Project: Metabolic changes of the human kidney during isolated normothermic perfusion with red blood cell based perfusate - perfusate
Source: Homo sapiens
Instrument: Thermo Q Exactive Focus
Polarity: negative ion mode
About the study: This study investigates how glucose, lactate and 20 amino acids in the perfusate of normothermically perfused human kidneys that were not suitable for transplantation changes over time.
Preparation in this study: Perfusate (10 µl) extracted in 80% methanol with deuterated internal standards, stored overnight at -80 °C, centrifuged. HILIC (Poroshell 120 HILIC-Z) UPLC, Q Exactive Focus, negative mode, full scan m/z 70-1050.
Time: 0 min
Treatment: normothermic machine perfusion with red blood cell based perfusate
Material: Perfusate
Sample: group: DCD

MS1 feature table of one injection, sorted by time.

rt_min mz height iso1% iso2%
11.05 634.088 1.6e5 - -
11.05 174.994 1.5e5 - -
11.05 164.513 1.3e5 - -
11.05 370.979 7.1e4 - -
11.05 239.094 4.2e4 - -
11.05 194.927 3.8e4 - -
11.05 445.968 3.2e4 - -
11.06 368.984 2.0e5 - -
11.06 175.994 5.4e4 - -
11.06 202.072 4.4e4 - -
11.06 96.986 3.2e4 - -
11.06 282.961 3.1e4 - -
11.07 85.029 1.5e5 - -
11.08 173.499 2.4e5 - -
11.08 393.662 5.5e4 - -
11.08 98.967 3.7e4 - -
11.08 319.008 3.1e4 - -
11.09 98.956 6.0e4 - -
11.09 679.035 6.1e4 - -
11.10 444.970 6.5e4 - -
11.11 290.952 4.6e4 - -
11.11 115.040 1.7e5 - -
11.11 328.873 3.1e4 - -
11.12 384.045 1.2e5 - -
11.12 174.040 1.1e5 - -
11.12 677.038 1.1e5 - -
11.12 678.038 8.3e4 - -
11.12 338.016 8.2e4 44 -
11.12 487.128 7.6e4 - -
11.12 358.143 4.7e4 - -
11.12 339.014 3.4e4 - -
11.13 115.003 2.2e5 - -
11.13 119.000 5.3e4 - -
11.13 122.032 3.9e4 - -
11.15 291.212 6.4e4 - -
11.15 203.103 4.1e4 - -
11.15 503.035 3.7e4 - -
11.15 333.085 2.9e4 - -
11.15 247.093 1.5e5 - -
11.15 159.066 9.6e4 - -
11.15 311.019 7.3e4 - -
11.15 88.040 5.5e4 - -
11.15 288.083 4.3e4 - -
11.16 161.045 2.0e5 - -
11.16 136.991 4.9e4 - -
11.16 145.077 4.3e4 - -
11.16 646.256 4.2e4 - -
11.16 187.072 3.9e4 - -
11.16 643.089 4.8e4 - -
11.16 140.986 4.4e4 - -
11.17 369.059 5.8e4 - -
11.18 157.021 9.9e4 - -
11.18 201.025 6.0e4 - -
11.18 165.009 1.4e5 - -
11.18 328.868 7.3e4 - -
11.18 160.935 3.8e4 - -
11.19 308.054 8.5e4 - -
11.19 290.949 7.0e4 - -
11.19 119.000 5.1e4 - -
11.19 244.001 4.8e4 - -
11.19 135.030 4.6e4 - -
11.19 163.955 4.4e4 - -
11.19 426.997 1.7e5 15 -
11.19 143.071 7.4e4 - -
11.19 169.976 6.2e4 - -
11.19 659.568 3.7e4 - -
11.19 681.047 3.5e4 - -
11.19 473.574 3.5e4 - -
11.19 316.053 3.2e4 - -
11.19 157.024 3.1e4 - -
11.19 289.104 3.0e4 - -
11.19 96.986 3.0e4 - -
11.20 159.114 5.0e4 - -
11.20 119.069 5.3e4 - -
11.20 122.033 4.4e4 - -
11.21 273.073 1.1e5 - -
11.21 321.040 6.0e4 44 -
11.21 166.509 5.5e4 - -
11.21 467.992 4.2e4 - -
11.21 134.054 3.1e4 - -
11.22 331.025 2.6e5 - -
11.22 352.015 7.4e4 - -
11.22 473.075 6.4e4 - -
11.22 494.550 8.7e4 - -
11.22 377.024 7.8e4 - -
11.22 340.021 5.4e4 - -
11.22 393.043 5.1e4 - -
11.23 168.006 4.9e4 - -
11.23 824.583 3.0e4 - -
11.24 721.065 1.4e5 28 -
11.24 164.510 1.1e5 - -
11.24 337.019 8.0e4 - -
11.24 294.091 7.0e4 - -
11.24 332.027 6.6e4 - -
11.24 119.000 5.3e4 - -
11.24 77.298 4.4e4 - -
11.24 505.039 4.1e4 - -
11.24 117.056 3.9e4 - -
11.24 331.528 3.3e4 - -
11.24 515.031 3.1e4 - -
